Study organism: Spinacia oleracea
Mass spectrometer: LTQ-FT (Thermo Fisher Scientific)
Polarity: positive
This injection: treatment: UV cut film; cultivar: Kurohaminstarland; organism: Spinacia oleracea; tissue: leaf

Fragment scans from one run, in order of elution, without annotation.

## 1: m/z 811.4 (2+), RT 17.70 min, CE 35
665.8	140
666.5	99
680.0	657
681.0	123
722.6	180
723.5	44
728.1	44
736.5	999
737.4	187
788.0	153
793.1	73
1065.4	94
1066.4	53
1164.4	210
1165.4	117
1166.4	46
1221.4	92
1222.6	72

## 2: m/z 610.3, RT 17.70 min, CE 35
174.2	35
195.1	187
236.2	101
348.3	31
365.2	142
366.2	51
368.2	143
369.3	35
397.2	960
398.3	248
434.2	42
436.1	145
437.1	28
448.2	999
449.2	259
577.3	264
578.3	108
591.3	30

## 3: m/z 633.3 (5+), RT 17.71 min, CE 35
597.5	329
599.6	77
607.1	102
610.8	94
614.4	102
616.2	84
619.4	73
621.1	201
713.5	100
717.4	82
718.0	572
730.5	102
742.1	208
745.4	75
746.0	127
746.7	999
758.8	73
769.6	95

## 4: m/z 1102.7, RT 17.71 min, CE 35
339.1	52
485.2	168
486.2	206
505.2	54
607.3	96
608.3	90
647.3	220
648.2	211
665.3	868
666.3	999
834.3	52
892.2	85
893.2	59
971.4	59
1043.9	101
1044.6	181
1074.4	55
1084.5	359

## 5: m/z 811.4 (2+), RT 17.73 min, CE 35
665.7	125
666.5	198
680.0	683
680.9	137
722.7	222
727.7	54
736.6	999
737.4	170
788.0	204
792.9	61
793.9	53
1065.4	86
1066.4	67
1164.4	163
1165.5	159
1166.4	43
1221.4	97
1222.5	111

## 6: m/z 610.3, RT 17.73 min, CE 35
174.2	30
192.2	24
195.1	177
224.2	24
236.2	96
365.2	130
366.2	49
368.1	113
397.2	999
398.3	241
404.2	22
434.2	29
436.1	135
448.1	985
449.2	236
577.2	243
578.2	89
592.2	23

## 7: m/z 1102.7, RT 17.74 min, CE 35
485.2	169
486.3	307
487.3	47
505.3	92
598.3	49
607.4	147
608.4	43
647.3	188
648.3	315
665.2	696
666.2	999
892.2	76
893.4	45
989.4	60
1044.3	234
1074.5	51
1083.9	49
1084.5	399

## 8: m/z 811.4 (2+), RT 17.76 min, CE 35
666.1	222
666.8	58
679.7	345
680.5	405
722.3	94
723.0	125
727.6	66
736.6	999
737.4	145
788.0	157
793.1	69
994.4	54
1065.4	90
1066.4	53
1164.4	220
1165.5	145
1221.4	104
1222.4	80

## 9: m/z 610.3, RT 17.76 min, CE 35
174.1	40
195.2	163
224.2	28
236.2	94
365.2	145
366.2	34
368.1	128
369.1	30
397.2	959
398.2	249
434.2	26
436.1	114
437.1	36
448.2	999
449.2	255
577.2	223
578.3	78
592.2	26

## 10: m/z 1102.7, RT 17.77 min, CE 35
339.1	70
485.3	123
486.2	149
487.0	55
607.2	62
608.3	104
647.3	171
648.3	264
665.2	655
666.3	999
892.6	49
893.3	147
971.2	52
989.5	51
1043.9	102
1044.5	215
1083.8	55
1084.6	331

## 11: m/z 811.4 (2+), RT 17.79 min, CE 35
666.0	244
680.0	718
681.0	99
722.4	115
723.1	104
728.0	68
736.5	999
737.4	228
788.1	150
789.0	43
793.5	86
994.4	56
1065.4	94
1066.4	58
1164.4	211
1165.5	153
1221.4	108
1222.5	83

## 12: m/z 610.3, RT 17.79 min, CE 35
174.2	36
195.1	185
224.2	32
236.2	103
365.2	140
366.3	48
368.2	131
397.2	952
398.2	248
434.2	36
436.1	136
437.2	26
448.2	999
449.2	216
577.2	229
578.2	84
591.3	26
592.3	25

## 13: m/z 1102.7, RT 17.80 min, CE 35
339.1	104
485.3	140
486.3	206
504.4	89
598.4	53
607.3	102
608.2	100
633.4	47
647.3	190
648.2	248
665.3	839
666.2	999
834.6	46
892.5	64
893.4	54
971.6	61
1044.3	331
1084.5	365

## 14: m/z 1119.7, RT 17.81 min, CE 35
966.0	345
1036.7	999
1086.7	376

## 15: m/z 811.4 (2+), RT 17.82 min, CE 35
666.1	232
680.0	682
681.0	173
722.6	167
727.6	59
736.5	999
737.4	193
788.2	156
793.3	44
794.1	48
994.5	42
1065.4	93
1066.5	62
1164.4	195
1165.5	149
1166.4	57
1221.5	81
1222.4	78

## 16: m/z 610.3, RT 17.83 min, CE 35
174.2	36
195.1	178
224.3	26
236.2	92
348.2	29
365.2	131
366.2	42
368.2	106
397.2	999
398.2	235
434.2	29
436.1	121
448.1	995
449.2	211
577.2	241
578.3	80
591.2	26
592.3	31

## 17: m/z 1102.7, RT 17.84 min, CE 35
339.2	72
485.4	103
486.3	173
487.3	56
505.2	39
536.3	37
599.5	50
607.2	85
608.3	71
647.3	118
648.2	177
665.2	586
666.3	999
892.4	99
971.4	61
1044.2	306
1084.1	63
1084.7	308

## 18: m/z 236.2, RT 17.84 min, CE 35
86.1	999
87.2	67

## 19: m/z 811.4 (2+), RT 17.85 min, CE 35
666.1	224
667.0	44
680.0	650
680.9	146
722.7	201
728.2	63
736.6	999
737.5	156
787.9	62
788.5	139
793.2	80
1065.4	90
1066.4	72
1164.4	207
1165.4	149
1166.5	43
1221.5	106
1222.5	111

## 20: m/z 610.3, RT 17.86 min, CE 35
174.1	28
192.1	23
195.1	173
224.3	27
236.2	89
365.2	131
366.3	50
368.2	129
397.2	971
398.2	217
434.2	25
436.1	140
437.2	25
448.2	999
449.3	213
577.2	237
578.2	86
592.2	26

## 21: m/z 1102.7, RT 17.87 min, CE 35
339.1	104
485.2	131
486.3	189
487.3	101
504.2	131
536.2	59
607.3	90
608.3	104
647.3	193
648.4	300
665.2	658
666.3	999
875.3	48
892.3	80
893.3	68
971.7	47
1044.3	415
1084.4	377

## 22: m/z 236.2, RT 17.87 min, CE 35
86.2	999
87.1	144

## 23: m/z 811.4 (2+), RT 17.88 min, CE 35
665.8	115
666.5	157
679.8	288
680.5	590
722.6	182
727.8	58
736.6	999
737.3	237
788.1	200
789.0	61
793.5	89
1065.4	85
1066.5	77
1164.5	178
1165.5	189
1166.5	63
1221.5	106
1222.6	110

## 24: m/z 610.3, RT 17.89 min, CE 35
174.1	37
195.1	177
224.3	28
236.2	91
365.2	157
366.3	56
368.1	101
397.3	968
398.2	241
434.1	31
436.1	107
437.2	25
448.2	999
449.2	232
577.2	237
578.3	94
591.2	27
592.2	39

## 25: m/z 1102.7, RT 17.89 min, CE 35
339.1	78
340.4	51
485.3	136
486.3	191
487.4	68
505.0	43
514.2	43
607.4	56
608.4	101
647.2	210
648.3	259
665.2	622
666.3	999
746.2	41
892.3	90
893.3	107
1044.3	282
1084.6	418

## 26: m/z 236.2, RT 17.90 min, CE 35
86.2	999
87.2	129

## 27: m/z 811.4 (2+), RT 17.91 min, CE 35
665.8	111
666.5	136
679.8	358
680.5	368
722.6	175
727.6	65
736.6	999
737.4	146
787.8	83
788.5	111
793.5	75
994.4	53
1065.4	82
1066.5	59
1164.5	179
1165.5	140
1221.5	98
1222.5	74

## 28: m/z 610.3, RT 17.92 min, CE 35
174.2	32
195.1	170
224.2	33
236.2	82
336.2	25
365.2	133
366.2	44
368.1	103
369.2	26
397.2	948
398.2	235
436.1	134
437.2	25
448.1	999
449.2	228
577.2	225
578.2	73
592.3	27

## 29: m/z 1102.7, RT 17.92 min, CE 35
339.3	61
392.3	61
485.2	126
486.2	205
487.3	62
504.3	62
607.1	86
608.2	104
647.2	151
648.3	260
665.2	660
666.3	999
892.4	103
893.3	57
971.6	67
989.5	55
1044.3	326
1084.5	364

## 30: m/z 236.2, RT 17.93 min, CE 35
86.1	999
87.1	56

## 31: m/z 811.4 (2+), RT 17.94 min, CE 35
666.0	235
666.9	59
679.8	390
680.5	424
722.7	161
727.7	69
736.6	999
737.4	182
788.1	166
793.5	62
994.4	53
1065.4	96
1066.5	61
1164.5	176
1165.4	154
1166.5	47
1221.5	101
1222.5	83

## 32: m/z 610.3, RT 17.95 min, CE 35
195.1	178
224.2	33
236.2	93
348.1	28
365.2	136
366.3	46
368.2	114
369.2	34
397.2	921
398.3	235
434.2	33
436.0	136
437.2	31
448.1	999
449.2	193
577.3	232
578.3	98
592.2	32

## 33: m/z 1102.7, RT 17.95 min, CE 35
485.2	144
486.2	302
487.0	68
504.3	80
607.3	93
608.3	104
633.3	55
647.2	198
648.3	325
665.2	834
666.2	999
745.6	48
835.3	48
892.3	120
893.4	66
971.4	63
1044.4	290
1084.4	276

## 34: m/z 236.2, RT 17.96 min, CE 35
86.1	999
87.2	132

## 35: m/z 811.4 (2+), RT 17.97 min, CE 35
666.1	235
667.0	53
679.8	398
680.5	426
722.7	186
727.7	68
736.6	999
737.4	203
788.0	154
793.1	80
994.4	55
1065.4	79
1066.4	75
1164.5	202
1165.5	178
1166.5	51
1221.5	126
1222.4	92

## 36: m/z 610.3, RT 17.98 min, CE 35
174.1	33
195.1	176
224.3	27
236.2	93
365.2	126
366.2	52
368.1	120
369.3	28
397.2	996
398.2	238
434.2	29
436.1	128
437.1	27
448.2	999
449.3	233
577.2	219
578.2	89
592.3	34

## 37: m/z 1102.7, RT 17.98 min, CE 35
339.2	111
391.2	62
485.4	258
486.2	163
487.2	49
607.3	57
608.3	153
647.2	194
648.3	316
665.3	815
666.3	999
745.6	56
892.3	135
893.3	130
989.3	100
1043.7	75
1044.5	210
1084.4	281

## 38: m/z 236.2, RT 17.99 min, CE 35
86.2	999
87.2	65

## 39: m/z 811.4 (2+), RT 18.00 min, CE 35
666.1	400
680.0	999
680.9	247
722.4	188
723.0	160
728.2	81
736.3	767
737.0	989
788.1	241
793.1	145
794.0	86
1065.4	139
1066.5	100
1164.5	284
1165.5	261
1166.5	86
1221.5	136
1222.5	148

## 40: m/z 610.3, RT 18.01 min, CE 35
174.2	27
195.1	178
196.1	27
236.2	91
348.2	28
365.2	119
366.3	52
368.1	118
369.2	29
397.2	892
398.2	318
434.3	30
436.3	90
437.3	29
448.2	999
449.2	264
577.2	221
578.3	103

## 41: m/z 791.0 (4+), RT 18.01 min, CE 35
758.0	110
768.8	159
770.7	87
771.4	114
772.6	106
775.4	999
936.1	88
951.5	266
958.5	86
963.5	234
964.3	152
994.2	158
999.9	192
1000.8	184
1001.8	90
1005.6	94
1006.5	115
1010.5	105

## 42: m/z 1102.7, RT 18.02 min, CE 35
339.2	62
485.3	133
486.3	209
487.2	76
504.2	49
607.2	90
608.3	75
632.1	37
633.3	64
647.3	171
648.3	210
665.2	768
666.3	999
892.4	59
893.4	57
1043.7	124
1044.5	238
1084.5	293

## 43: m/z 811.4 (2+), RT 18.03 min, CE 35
666.0	199
667.1	56
680.0	649
680.9	126
722.3	90
723.1	132
727.7	68
736.5	999
737.4	138
788.0	138
788.9	40
793.0	56
1065.4	85
1066.4	67
1164.4	196
1165.5	134
1221.5	112
1222.6	79

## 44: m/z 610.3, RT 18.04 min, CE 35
174.2	30
195.2	174
224.1	28
236.2	95
348.3	31
365.1	140
366.2	55
368.1	121
397.2	974
398.2	262
434.1	28
436.2	116
437.1	31
448.2	999
449.3	212
577.2	248
578.2	91
592.2	29

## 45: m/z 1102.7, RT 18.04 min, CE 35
485.3	196
486.3	297
607.3	121
608.3	126
647.4	257
648.3	230
665.2	991
666.3	999
835.3	57
860.4	55
874.7	62
892.1	80
893.4	83
971.4	72
1043.6	75
1044.4	343
1084.1	144
1084.7	284

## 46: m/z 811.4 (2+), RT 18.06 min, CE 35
665.7	83
666.5	207
680.1	734
680.9	247
722.3	57
723.0	177
727.7	88
736.3	382
737.0	999
788.3	202
793.1	73
794.0	90
1065.4	107
1164.4	164
1165.4	228
1166.5	59
1221.5	101
1222.5	113

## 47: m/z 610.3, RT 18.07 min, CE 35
174.2	28
195.1	172
224.1	36
236.1	99
365.3	140
366.2	51
368.2	105
369.2	28
397.2	975
398.3	236
434.2	26
436.1	128
448.1	999
449.2	265
577.2	231
578.3	98
591.2	27
592.2	27

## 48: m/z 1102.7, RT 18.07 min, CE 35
339.2	104
391.2	43
485.2	193
486.3	170
487.3	56
514.2	48
607.1	130
608.1	108
647.2	252
648.3	324
665.3	887
666.3	999
892.4	134
893.2	53
971.5	73
1044.4	243
1083.7	82
1084.6	358

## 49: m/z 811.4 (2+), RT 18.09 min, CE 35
666.1	214
667.1	62
680.1	754
681.0	145
722.7	233
727.7	52
736.6	999
737.5	215
787.8	70
788.5	139
793.1	70
1065.4	90
1066.5	76
1164.5	177
1165.5	184
1166.6	55
1221.5	99
1222.5	85

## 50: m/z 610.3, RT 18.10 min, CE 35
174.2	34
195.1	161
224.2	26
236.1	83
336.1	27
365.3	148
366.2	36
368.2	113
397.2	957
398.2	222
434.2	24
436.1	131
437.2	28
448.2	999
449.2	234
577.3	202
578.4	89
592.4	25

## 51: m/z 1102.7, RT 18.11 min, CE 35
485.2	157
486.2	176
487.3	71
504.1	46
505.3	60
607.5	93
608.4	90
647.4	168
648.3	262
665.2	726
666.2	999
746.3	54
834.6	89
892.3	70
893.4	87
971.5	76
1044.4	260
1084.5	361

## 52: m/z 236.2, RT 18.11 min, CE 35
86.2	999
87.2	143
218.0	30

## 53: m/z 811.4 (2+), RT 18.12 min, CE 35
666.0	442
679.7	506
680.5	730
722.3	149
723.0	223
727.6	138
736.3	988
737.0	999
788.1	303
793.2	147
994.4	79
1065.4	170
1066.4	129
1164.4	381
1165.5	263
1166.5	76
1221.5	158
1222.5	157

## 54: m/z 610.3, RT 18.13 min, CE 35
174.2	34
195.1	172
224.1	29
236.2	107
365.2	137
366.2	46
368.2	115
380.2	24
397.2	971
398.2	226
434.2	33
436.1	127
448.2	999
449.2	242
577.2	254
578.3	81
591.2	25
592.3	35

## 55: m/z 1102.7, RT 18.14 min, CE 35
339.3	122
485.2	108
486.2	200
487.2	47
504.3	42
505.2	72
598.2	55
607.2	107
608.3	146
647.3	168
648.3	330
665.2	796
666.3	999
892.3	40
893.4	66
989.1	40
1044.2	347
1084.4	477

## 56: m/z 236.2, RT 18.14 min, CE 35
86.2	999
87.2	126
217.9	21

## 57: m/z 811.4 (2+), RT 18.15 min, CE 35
666.1	254
666.9	43
679.7	358
680.5	453
722.6	141
723.5	42
727.6	48
736.6	999
737.4	185
788.1	147
793.5	88
994.4	41
1065.4	92
1066.4	55
1164.4	206
1165.4	144
1221.5	111
1222.5	93

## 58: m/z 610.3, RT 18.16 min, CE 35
174.2	28
195.1	182
236.2	101
336.2	28
365.2	126
366.3	52
368.1	117
397.2	994
398.2	248
434.3	25
436.0	151
437.1	28
448.2	999
449.2	218
577.2	230
578.3	87
591.4	27
592.2	41

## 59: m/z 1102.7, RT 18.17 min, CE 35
339.2	158
485.2	227
486.2	193
487.2	53
504.2	63
607.2	77
608.3	73
632.3	66
647.2	200
648.2	250
665.2	933
666.3	999
892.0	102
893.3	130
971.3	68
1043.7	139
1044.5	236
1084.5	300

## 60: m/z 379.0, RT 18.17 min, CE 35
310.0	999
310.9	930
